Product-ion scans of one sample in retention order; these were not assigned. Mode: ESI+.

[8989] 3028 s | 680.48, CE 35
peak_mz            RelativeIntensity
-------------------------------------
307.53             132
325.44             171
424.16             133
479.36             132
492.54             126
539.45             422
548.30             125
549.52             148
605.25             232
616.67             166
617.61             224
622.54             188
623.69             183
633.61             182
645.24             153
661.81             1000
662.83             981
663.55             438

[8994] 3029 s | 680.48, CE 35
peak_mz            RelativeIntensity
-------------------------------------
344.95             136
383.21             193
406.54             126
409.47             127
515.16             161
539.52             418
548.62             157
562.42             162
572.36             164
591.02             186
592.55             150
617.55             328
632.64             180
634.21             184
644.75             198
661.56             1000
662.43             972
663.32             954

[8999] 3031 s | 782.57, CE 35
peak_mz            RelativeIntensity
-------------------------------------
313.60             49
380.61             47
479.55             60
502.45             299
520.40             172
598.42             167
599.49             221
603.79             92
609.49             51
641.29             152
684.55             61
721.42             110
722.49             1000
723.41             502
737.75             43
746.78             51
748.29             46
764.28             104

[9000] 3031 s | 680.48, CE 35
peak_mz            RelativeIntensity
-------------------------------------
327.28             82
438.60             81
449.67             92
525.49             84
539.41             208
567.59             74
582.53             75
605.36             79
617.25             280
619.86             151
620.68             80
622.53             89
633.12             84
643.23             108
645.00             76
661.68             671
662.65             812
663.42             1000

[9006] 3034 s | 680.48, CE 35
peak_mz            RelativeIntensity
-------------------------------------
221.27             129
349.44             112
394.34             106
539.43             112
552.47             87
563.62             123
568.92             87
581.61             102
592.11             147
606.39             90
617.40             219
620.43             110
623.59             140
634.57             183
635.27             107
661.58             573
662.62             1000
663.44             896

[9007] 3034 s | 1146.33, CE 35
peak_mz            RelativeIntensity
-------------------------------------
356.08             285
429.08             449
760.57             327
763.48             253
802.22             278
836.35             459
850.60             531
863.06             496
867.45             365
932.63             420
1018.46            389
1085.89            329
1086.57            317
1096.78            262
1100.60            685
1111.63            1000
1117.53            277
1128.53            445

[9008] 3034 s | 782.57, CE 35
peak_mz            RelativeIntensity
-------------------------------------
386.65             182
391.67             189
449.49             152
502.03             232
503.36             411
511.22             158
520.00             234
520.64             376
521.38             178
527.26             277
529.53             163
685.67             228
695.52             237
723.61             618
724.51             1000
725.45             244
764.80             301
765.73             771

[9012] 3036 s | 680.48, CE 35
peak_mz            RelativeIntensity
-------------------------------------
291.22             182
292.90             145
325.43             140
448.29             112
491.50             137
616.39             131
617.37             191
619.66             148
620.58             120
622.66             140
623.45             129
624.48             138
634.40             235
637.06             189
643.39             130
661.66             966
662.54             1000
663.53             752

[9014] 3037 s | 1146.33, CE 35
peak_mz            RelativeIntensity
-------------------------------------
391.16             310
497.29             409
587.60             200
686.97             222
787.62             207
867.47             230
868.37             379
873.22             371
917.42             382
930.77             367
969.76             351
984.00             256
1018.46            195
1087.86            223
1102.79            256
1110.77            1000
1111.61            222
1128.37            239

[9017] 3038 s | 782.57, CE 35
peak_mz            RelativeIntensity
-------------------------------------
385.41             58
390.07             53
470.37             68
502.39             245
520.51             268
525.63             76
577.74             62
584.43             49
598.46             121
599.59             277
641.39             301
679.42             54
684.37             96
721.35             109
722.37             1000
723.44             869
763.72             85
764.68             166

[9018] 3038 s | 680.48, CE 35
peak_mz            RelativeIntensity
-------------------------------------
295.43             101
504.62             120
507.37             256
537.44             99
539.50             413
549.47             111
564.73             135
592.66             119
606.35             108
616.90             145
619.56             166
624.62             161
626.68             148
634.01             201
635.44             296
661.58             800
662.42             776
663.34             1000

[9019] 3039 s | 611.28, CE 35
peak_mz            RelativeIntensity
-------------------------------------
550.54             291
551.39             1000
552.33             143
579.35             63

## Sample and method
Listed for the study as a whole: Medicago truncatula, blank sample
MS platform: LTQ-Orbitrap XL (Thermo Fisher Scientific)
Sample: organism: Medicago truncatula; treatment: 15N-labeled; tissue: shoot
Data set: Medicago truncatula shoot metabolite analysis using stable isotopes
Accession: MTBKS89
